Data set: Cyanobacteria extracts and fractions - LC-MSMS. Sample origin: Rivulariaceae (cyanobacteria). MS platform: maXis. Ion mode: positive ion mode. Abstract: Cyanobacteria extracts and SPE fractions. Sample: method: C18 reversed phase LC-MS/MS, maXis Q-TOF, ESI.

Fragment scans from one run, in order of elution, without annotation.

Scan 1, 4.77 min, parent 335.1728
95.051	4
119.057	4
130.974	6
133.075	4
196.101	5
241.135	4
287.183	48
288.184	6
297.161	5
299.171	4
302.251	5
304.259	6
305.194	10
313.190	5
318.254	4
320.257	18
321.264	6
333.190	12
335.172	100

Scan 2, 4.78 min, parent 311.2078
81.036	8
85.031	6
91.023	6
95.052	6
97.068	8
98.944	11
107.054	6
109.071	6
111.014	8
118.988	7
121.075	9
130.975	13
133.073	18
137.032	100
138.036	8
147.056	10
151.052	13
165.067	8
168.846	5
175.127	6
192.126	7
203.122	11
213.103	13
225.028	10
231.114	8
249.131	32
252.931	6
267.151	6
281.162	6
299.056	8
304.263	27

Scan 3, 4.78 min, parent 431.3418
85.043	7
86.026	15
102.023	4
113.040	14
114.026	33
115.028	5
121.074	4
131.054	100
132.039	18
133.038	4
149.066	4
173.067	4
265.238	8
267.916	5
293.879	4
295.188	4
299.174	10
309.197	6
317.185	8
334.030	5
345.176	5
371.181	4
373.162	5
377.305	8
391.176	11
395.314	6
396.310	4
405.159	5
409.186	4
413.328	5
414.334	4
423.166	8
427.194	4

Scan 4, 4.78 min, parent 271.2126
67.017	22
69.032	7
81.035	40
83.051	15
84.928	13
95.053	100
96.057	9
96.959	8
109.071	42
123.089	16
130.978	22
135.091	12
150.955	9
184.185	10
186.200	44

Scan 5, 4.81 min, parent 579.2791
115.008	4
148.994	6
212.967	2
230.977	14
232.979	3
248.987	9
249.992	3
341.038	13
347.077	2
353.257	100
354.259	24
355.263	3
389.195	2
395.256	2
397.123	2
401.984	2
481.304	3
537.242	3
579.280	13

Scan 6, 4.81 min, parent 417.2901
95.053	11
97.070	6
106.019	39
107.053	5
109.074	4
115.058	24
116.003	16
121.072	4
123.089	5
130.972	4
135.092	5
145.036	100
146.037	12
163.049	18
167.118	5
171.021	9
176.983	4
219.190	10
237.204	47
238.209	20
253.133	4
266.231	33
267.233	6
284.240	6
287.143	12
294.231	8
299.134	5
300.974	4
312.241	12
318.202	5
327.171	4
381.272	8
382.272	9
399.278	5
415.339	5

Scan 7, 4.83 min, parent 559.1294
95.051	4
98.952	5
127.009	4
151.118	4
163.038	6
194.984	4
221.202	4
223.043	3
239.219	7
257.233	4
261.020	5
313.262	22
314.267	7
440.223	5
556.271	7
559.129	100

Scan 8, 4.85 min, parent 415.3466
70.028	17
83.051	2
97.044	4
97.069	3
112.046	2
113.041	4
115.057	100
116.041	36
133.070	9
141.040	6
158.057	7
159.053	3
265.238	2
361.313	8
379.324	12
380.309	11
381.310	3
397.334	8
398.322	10
399.324	3
415.347	7

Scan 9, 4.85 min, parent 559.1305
71.046	4
80.999	4
85.068	7
98.955	5
129.025	4
172.999	4
176.968	3
185.110	3
194.984	5
195.983	5
220.918	4
239.218	10
261.021	3
269.029	4
313.261	25
314.268	4
323.225	5
362.268	4
449.256	3
459.312	5
459.343	5
556.269	12
557.267	8
559.130	100

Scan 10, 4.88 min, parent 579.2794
148.996	3
230.975	6
248.989	8
341.041	6
353.257	100
354.260	22
355.263	3
395.269	4
561.268	2
579.280	14

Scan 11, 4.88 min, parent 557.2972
71.049	3
81.035	3
83.051	4
85.067	5
95.053	10
97.069	4
99.085	2
109.071	7
123.088	7
127.010	2
137.106	6
151.123	2
190.980	3
221.208	5
239.220	55
240.224	10
257.233	10
258.234	2
275.244	3
313.262	100
314.267	23
315.271	2
331.272	5

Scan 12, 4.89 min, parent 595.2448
124.961	2
142.976	1
158.973	2
162.966	2
182.975	7
200.988	6
218.999	2
224.956	2
228.933	2
240.952	2
246.944	8
264.954	18
265.959	2
282.965	26
283.971	3
284.965	3
295.183	4
300.978	26
301.981	2
302.976	1
313.194	6
331.206	13
332.209	3
339.278	6
357.006	3
369.221	5
370.226	2
375.017	6
387.234	6
388.239	2
467.189	2
493.205	2
535.224	5
559.228	2
577.233	5
595.245	100

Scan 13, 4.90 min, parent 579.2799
115.006	2
148.996	3
230.976	7
248.987	8
341.041	5
353.257	100
354.260	22
395.269	3
481.310	2
579.282	12

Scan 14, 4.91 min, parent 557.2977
71.049	4
81.036	2
83.051	5
85.067	6
95.053	12
97.069	3
109.071	11
113.103	2
123.088	6
137.107	4
190.980	4
221.208	3
239.221	48
240.224	9
257.233	13
258.237	2
275.243	3
313.262	100
314.265	23
315.268	2
331.273	4

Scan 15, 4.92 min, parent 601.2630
98.951	1
140.042	1
154.986	2
261.031	1
270.971	5
271.975	1
288.980	1
313.259	1
317.192	1
335.203	1
339.279	9
340.288	2
341.287	1
343.013	1
345.017	1
391.261	1
393.254	1
428.048	1
450.145	1
524.241	1
558.010	1
599.237	1
601.263	100

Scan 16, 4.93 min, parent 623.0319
287.933	4
289.930	7
290.915	4
331.943	10
351.951	8
353.944	4
393.963	18
413.970	11
415.967	11
455.982	16
457.978	6
475.990	20
477.985	32
540.004	82
541.007	10
558.015	28
623.032	100

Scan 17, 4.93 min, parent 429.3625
70.029	7
84.046	10
86.063	2
111.062	4
112.044	2
116.042	43
117.045	3
129.074	100
130.059	5
130.078	9
147.088	19
148.090	2
155.058	5
158.057	6
173.071	4
375.328	7
380.310	7
381.307	3
393.341	6
394.344	3
398.322	7
399.319	3
411.353	12
412.359	4
429.363	54

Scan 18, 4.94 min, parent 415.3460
70.027	20
95.053	5
98.029	6
112.045	5
113.039	4
115.057	100
116.041	38
117.042	5
133.069	12
134.072	6
141.041	10
158.063	5
334.294	4
361.315	7
362.319	5
366.061	4
379.328	7
380.311	12
397.337	13
398.335	8
399.326	4
415.344	8

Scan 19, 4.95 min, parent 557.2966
83.051	4
85.066	4
95.053	8
97.069	5
109.071	11
123.088	3
127.084	3
130.020	10
139.119	4
165.140	4
176.035	3
225.022	4
239.221	40
240.225	9
257.233	6
258.234	3
276.145	3
313.262	100
314.268	15
315.262	4
319.693	3
331.269	4
387.135	4
425.156	3
452.697	3

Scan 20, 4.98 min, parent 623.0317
269.922	4
287.934	5
289.931	7
291.926	4
311.935	4
329.947	5
331.944	11
351.950	8
353.946	6
393.963	23
395.960	5
413.970	16
415.966	13
455.982	18
457.977	6
475.988	20
477.985	36
478.986	4
540.004	93
541.007	9
558.015	30
623.032	100

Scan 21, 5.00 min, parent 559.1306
97.070	5
108.998	3
137.107	4
146.056	3
151.050	3
151.122	3
194.981	5
239.222	15
275.245	3
313.262	22
474.459	4
557.415	3
559.129	100

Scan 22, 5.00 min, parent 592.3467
74.023	10
102.025	7
116.041	23
130.023	50
131.026	4
134.054	51
144.041	73
145.043	14
162.056	5
190.051	100
239.076	5
257.910	4
265.126	4
282.102	12
284.997	4
288.124	4
355.057	8
400.158	4
426.293	5
499.011	4
575.358	4
592.348	47

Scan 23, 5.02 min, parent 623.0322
289.930	4
331.943	6
351.951	7
393.963	15
413.970	8
415.966	10
455.981	14
457.978	6
475.989	18
477.985	28
540.003	78
541.005	10
558.015	27
623.031	100

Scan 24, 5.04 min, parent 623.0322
125.963	4
269.923	4
287.934	4
289.931	5
290.914	4
291.925	4
331.943	9
351.951	8
353.948	4
393.964	17
413.970	12
415.965	11
455.983	15
457.978	5
475.990	18
477.986	32
478.982	4
540.004	85
541.007	9
558.015	28
623.033	100

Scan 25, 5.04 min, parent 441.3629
70.028	18
81.035	5
95.053	2
97.044	6
107.053	3
109.071	2
111.061	2
114.025	3
115.057	100
116.041	33
133.071	8
137.996	4
156.010	4
158.059	5
164.963	3
177.991	2
191.159	2
261.019	2
291.251	4
302.929	2
307.185	3
325.193	4
331.209	3
335.180	5
353.191	2
359.334	5
360.322	3
387.331	5
405.345	11
406.332	7
407.327	4
423.352	13
424.350	10
425.336	3
441.362	7

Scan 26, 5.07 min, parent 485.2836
85.067	3
95.053	3
98.953	7
109.071	3
154.985	14
172.998	6
239.219	3
313.262	100
314.265	22
315.270	3
419.171	2

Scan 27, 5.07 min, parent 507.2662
69.033	3
85.066	8
95.053	5
107.055	2
109.070	2
120.935	2
121.073	2
135.087	3
176.900	2
176.971	44
177.973	4
178.974	2
194.982	93
219.191	3
233.132	4
237.203	6
239.226	6
240.226	2
269.026	25
269.120	2
313.262	95
314.266	22
315.265	3
331.232	2
337.262	7
342.939	3
353.261	5
415.214	29
416.222	7
418.172	2
433.226	14
434.238	3
443.252	2
489.253	9
490.268	3
507.264	100

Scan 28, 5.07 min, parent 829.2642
355.059	5
465.151	7
491.137	5
531.138	7
533.121	7
547.165	11
565.174	7
575.156	22
576.169	6
577.153	10
578.159	5
593.165	10
594.166	8
607.190	6
635.182	15
636.181	5
637.184	11
663.215	12
664.204	5
665.201	7
681.220	11
691.209	25
692.204	10
693.203	9
709.217	38
710.222	24
711.214	20
712.225	13
719.201	28
720.207	16
721.201	8
737.213	100
738.217	42
739.211	43
740.213	17
741.208	9

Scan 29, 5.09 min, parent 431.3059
83.052	3
88.006	3
95.053	5
97.070	8
98.029	2
99.024	2
106.019	39
107.021	2
109.071	3
111.086	4
115.057	4
116.005	21
117.039	3
121.073	5
135.089	6
137.106	3
145.035	100
146.037	5
149.107	6
151.122	2
163.047	23
163.126	3
167.123	4
171.017	2
224.181	2
233.209	12
251.220	19
252.222	6
280.250	41
281.252	5
298.260	13
326.259	7
327.257	2
395.278	9
396.290	2
413.294	8

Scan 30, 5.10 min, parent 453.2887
71.012	1
84.046	8
109.990	2
116.041	11
128.004	13
129.075	24
130.061	2
140.009	1
147.087	5
148.090	1
149.107	1
155.057	2
158.057	1
169.004	1
171.090	2
185.029	1
189.104	1
227.047	1
231.010	2
249.025	2
326.263	2
348.243	2
366.252	28
367.256	10
368.259	2
391.285	2
392.285	1
401.346	2
406.323	2
419.356	4
423.272	1
424.336	3
435.276	11
436.278	5
437.368	4
453.288	100
